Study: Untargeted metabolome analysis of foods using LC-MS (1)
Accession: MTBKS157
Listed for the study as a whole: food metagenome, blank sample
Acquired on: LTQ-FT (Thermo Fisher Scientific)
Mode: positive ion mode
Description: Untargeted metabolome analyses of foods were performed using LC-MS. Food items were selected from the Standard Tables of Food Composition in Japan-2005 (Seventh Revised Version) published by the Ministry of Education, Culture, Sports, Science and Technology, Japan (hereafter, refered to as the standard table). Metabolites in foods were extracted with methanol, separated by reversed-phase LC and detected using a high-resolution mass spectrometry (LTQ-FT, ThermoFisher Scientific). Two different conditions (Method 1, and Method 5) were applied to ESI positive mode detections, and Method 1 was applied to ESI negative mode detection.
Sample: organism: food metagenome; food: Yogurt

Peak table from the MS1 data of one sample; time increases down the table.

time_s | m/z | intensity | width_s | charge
1693 | 609.660 | 3.7e4 | 67 | 3
1693 | 806.411 | 5.2e3 | 40 | -
1693 | 641.820 | 5.1e3 | 20 | -
1698 | 547.750 | 6.5e4 | 20 | 2
1704 | 494.176 | 1.2e4 | 67 | -
1704 | 934.934 | 4.9e3 | 36 | -
1709 | 467.721 | 2.2e5 | 86 | 2
1709 | 524.296 | 2.0e5 | 15 | -
1709 | 647.335 | 1.1e5 | 66 | 1
1709 | 519.229 | 6.5e4 | 20 | -
1709 | 529.048 | 6.1e4 | 15 | -
1709 | 612.643 | 1.1e4 | 131 | -
1709 | 920.663 | 7.6e3 | 30 | -
1709 | 479.700 | 6.6e3 | 46 | -
1709 | 380.195 | 5.2e3 | 36 | -
1713 | 279.134 | 1.1e5 | 26 | -
1713 | 576.301 | 3.3e4 | 51 | 2
1713 | 972.380 | 1.9e4 | 46 | 1
1713 | 324.172 | 1.7e4 | 56 | -
1713 | 841.121 | 8.5e3 | 101 | -
1713 | 330.123 | 5.0e3 | 31 | -
1718 | 498.537 | 1.0e5 | 21 | 2
1718 | 384.536 | 3.4e4 | 56 | 3
1718 | 499.290 | 2.7e4 | 21 | -
1718 | 646.322 | 2.5e4 | 16 | -
1718 | 494.681 | 1.5e4 | 101 | -
1718 | 685.290 | 9.4e3 | 41 | -
1718 | 463.851 | 8.1e3 | 20 | -
1724 | 498.788 | 9.8e4 | 21 | -
1724 | 437.921 | 6.1e4 | 16 | -
1724 | 399.031 | 4.2e4 | 21 | -
1724 | 399.232 | 3.9e4 | 21 | -
1724 | 664.713 | 3.8e4 | 21 | 3
1724 | 399.433 | 2.1e4 | 21 | -
1724 | 1124.119 | 7.9e3 | 51 | -
1724 | 287.221 | 7.4e3 | 457 | -
1724 | 242.035 | 5.3e3 | 81 | -
1729 | 391.283 | 2.9e4 | 1201 | -
1729 | 649.818 | 1.9e4 | 55 | 2
1734 | 449.223 | 2.6e5 | 26 | 3
1734 | 673.332 | 2.0e4 | 20 | 2
1739 | 433.548 | 3.1e4 | 63 | 3
1739 | 998.135 | 2.3e4 | 20 | -
1739 | 423.710 | 1.8e4 | 30 | -
1739 | 997.462 | 1.7e4 | 15 | -
1744 | 609.275 | 1.5e5 | 15 | 2
1744 | 1120.595 | 1.0e4 | 45 | -
1749 | 433.228 | 2.8e5 | 25 | -
1749 | 1021.467 | 7.5e4 | 15 | 2
1749 | 637.361 | 1.1e4 | 25 | -
1754 | 681.312 | 6.4e4 | 15 | 3
1754 | 400.546 | 5.3e4 | 15 | -
1754 | 367.179 | 2.3e4 | 69 | 2
1754 | 733.352 | 7.4e3 | 45 | -
1754 | 636.285 | 5.4e3 | 35 | -
1754 | 266.232 | 4.9e3 | 35 | -
1759 | 352.208 | 3.1e5 | 19 | 2
1759 | 602.890 | 2.4e5 | 19 | -
1759 | 603.090 | 2.4e5 | 19 | -
1759 | 603.291 | 1.5e5 | 19 | -
1759 | 602.689 | 1.5e5 | 19 | -
1759 | 753.360 | 1.3e5 | 19 | -
1759 | 510.243 | 8.5e4 | 19 | -
1759 | 444.245 | 4.4e4 | 24 | -
1759 | 328.152 | 3.6e4 | 24 | -
1759 | 359.228 | 1.8e4 | 19 | -
1759 | 503.908 | 1.8e4 | 44 | -
1759 | 754.867 | 1.1e4 | 30 | -
1764 | 434.225 | 4.8e4 | 17 | -
1764 | 705.378 | 2.3e4 | 40 | -
1769 | 535.027 | 2.4e4 | 113 | -
1769 | 326.207 | 1.2e4 | 59 | -
1776 | 232.154 | 2.0e5 | 29 | 1
1776 | 615.274 | 1.7e5 | 28 | 1
1776 | 874.409 | 1.0e5 | 14 | 1
1776 | 1191.588 | 7.1e4 | 14 | -
1776 | 599.300 | 4.4e4 | 28 | -
1776 | 435.223 | 2.7e4 | 16 | -
1776 | 712.363 | 2.0e4 | 68 | 3
1776 | 841.114 | 1.3e4 | 49 | -
1780 | 547.308 | 9.3e4 | 19 | -
1780 | 316.122 | 3.1e4 | 14 | -
1780 | 964.825 | 2.5e4 | 34 | -
1783 | 534.525 | 3.9e4 | 77 | -
1783 | 470.277 | 3.8e4 | 12 | -
1783 | 475.224 | 8.5e3 | 31 | -
1787 | 778.391 | 1.6e5 | 16 | -
1787 | 454.250 | 8.0e4 | 59 | -
1787 | 1127.624 | 2.5e4 | 28 | -
1787 | 809.338 | 2.2e4 | 30 | -
1787 | 503.575 | 1.7e4 | 46 | -
1792 | 813.338 | 1.9e5 | 17 | 1
1792 | 641.821 | 1.3e5 | 47 | 2
1792 | 797.365 | 7.4e4 | 22 | -
1792 | 905.984 | 3.1e4 | 77 | -
1792 | 750.203 | 2.8e4 | 32 | -
1792 | 1120.602 | 2.5e4 | 42 | -
1792 | 563.834 | 2.5e4 | 25 | -
1792 | 198.185 | 1.6e4 | 41 | -
1796 | 604.329 | 2.6e5 | 80 | 3
1796 | 332.686 | 1.9e5 | 17 | -
1796 | 713.030 | 1.6e4 | 69 | -
1800 | 453.749 | 3.0e5 | 72 | -
1800 | 428.217 | 2.0e5 | 51 | 3
1800 | 556.275 | 4.1e4 | 44 | 2
1805 | 453.498 | 3.1e5 | 72 | 2
1805 | 815.353 | 2.1e5 | 18 | 1
1805 | 438.226 | 1.8e5 | 39 | 3
1805 | 656.835 | 1.0e5 | 44 | 2
1805 | 779.405 | 9.4e4 | 22 | -
1805 | 799.376 | 6.9e4 | 18 | -
1809 | 367.663 | 2.7e5 | 18 | -
1809 | 534.777 | 3.0e4 | 53 | -
1809 | 428.174 | 9.9e3 | 26 | -
1814 | 855.349 | 1.4e5 | 40 | 1
1814 | 424.550 | 3.2e4 | 31 | 3
1814 | 628.640 | 3.0e4 | 18 | -
1814 | 636.821 | 2.4e4 | 77 | -
1814 | 954.539 | 2.0e4 | 35 | -
1818 | 431.692 | 2.5e5 | 17 | -
1818 | 382.186 | 1.6e5 | 17 | -
1818 | 664.812 | 4.4e4 | 48 | -
1822 | 656.324 | 2.7e5 | 53 | 1
1822 | 546.747 | 4.9e4 | 52 | 2
1827 | 495.722 | 1.5e5 | 13 | -
1827 | 618.275 | 6.6e4 | 44 | 3
1827 | 843.092 | 5.0e4 | 75 | -
1827 | 955.036 | 2.3e4 | 22 | -
1831 | 776.360 | 2.6e5 | 18 | 1
1831 | 990.437 | 2.2e5 | 18 | -
1831 | 454.909 | 3.4e4 | 18 | -
1831 | 610.563 | 2.4e4 | 61 | -
1831 | 561.762 | 2.3e4 | 18 | -
1831 | 518.837 | 2.2e4 | 35 | -
1836 | 232.154 | 6.6e4 | 26 | -
1836 | 613.790 | 5.1e4 | 35 | -
1836 | 962.240 | 4.0e4 | 35 | -
1836 | 560.322 | 3.3e4 | 49 | -
1836 | 747.079 | 3.2e4 | 53 | -
1836 | 959.684 | 2.8e4 | 58 | -
1836 | 518.463 | 1.7e4 | 48 | -
1840 | 1184.610 | 5.8e4 | 39 | 1
1840 | 706.874 | 5.2e4 | 22 | -
1840 | 561.193 | 3.2e4 | 124 | -
1840 | 483.719 | 2.2e4 | 30 | -
1840 | 1125.881 | 1.8e4 | 27 | -
1844 | 451.734 | 6.2e4 | 31 | 2
1844 | 664.712 | 4.4e4 | 31 | -
1844 | 600.318 | 3.3e4 | 22 | -
1844 | 847.054 | 2.1e4 | 31 | -
1844 | 966.120 | 1.6e4 | 44 | -
1849 | 546.260 | 2.0e5 | 13 | -
1849 | 324.171 | 1.5e5 | 18 | -
1849 | 558.547 | 9.8e4 | 31 | 2
1849 | 744.397 | 4.4e4 | 44 | 3
1853 | 558.798 | 9.5e4 | 40 | -
1853 | 559.300 | 3.1e4 | 31 | -
1858 | 595.556 | 1.9e5 | 40 | -
1858 | 595.305 | 1.5e5 | 40 | 2
1858 | 635.504 | 1.2e5 | 18 | 1
1858 | 635.702 | 1.0e5 | 22 | -
1858 | 794.374 | 6.8e4 | 18 | -
1858 | 635.303 | 6.2e4 | 18 | -
1858 | 635.904 | 5.9e4 | 18 | -
1858 | 636.103 | 3.6e4 | 18 | -
1858 | 405.234 | 2.5e4 | 18 | -
1858 | 630.356 | 1.6e4 | 40 | -
1862 | 631.808 | 6.9e4 | 23 | 2
1862 | 596.057 | 5.9e4 | 49 | -
1862 | 793.406 | 5.7e4 | 31 | 3
1867 | 738.557 | 3.1e5 | 18 | -
1867 | 738.358 | 3.0e5 | 18 | -
1867 | 503.575 | 2.8e5 | 14 | -
1867 | 954.032 | 2.4e5 | 31 | 2
1867 | 738.759 | 2.0e5 | 18 | -
1867 | 738.156 | 1.5e5 | 18 | -
1867 | 738.959 | 1.3e5 | 18 | -
1867 | 555.043 | 7.6e4 | 35 | 2
1867 | 615.469 | 3.6e4 | 18 | -
1867 | 592.342 | 3.4e4 | 35 | 3
1867 | 490.998 | 2.3e4 | 26 | -
1867 | 454.910 | 2.1e4 | 27 | -
1867 | 518.031 | 2.0e4 | 40 | -
1871 | 321.192 | 1.2e5 | 13 | -
1871 | 487.777 | 7.7e4 | 40 | 2
1871 | 704.842 | 7.4e4 | 22 | -
1871 | 554.792 | 5.6e4 | 40 | 2
1871 | 518.285 | 3.6e4 | 35 | -
1871 | 1120.611 | 3.4e4 | 26 | -
1871 | 739.715 | 2.9e4 | 31 | -
1871 | 654.330 | 2.8e4 | 44 | 3
1871 | 747.090 | 2.7e4 | 44 | -
1876 | 556.274 | 2.0e5 | 26 | 2
1876 | 1028.053 | 8.8e4 | 57 | 2
1876 | 488.028 | 8.2e4 | 31 | -
1876 | 717.697 | 2.8e4 | 17 | -
1876 | 488.530 | 2.1e4 | 31 | -
1880 | 664.312 | 2.2e5 | 22 | 2
1880 | 717.360 | 5.9e4 | 26 | -
1880 | 478.467 | 5.1e4 | 13 | -
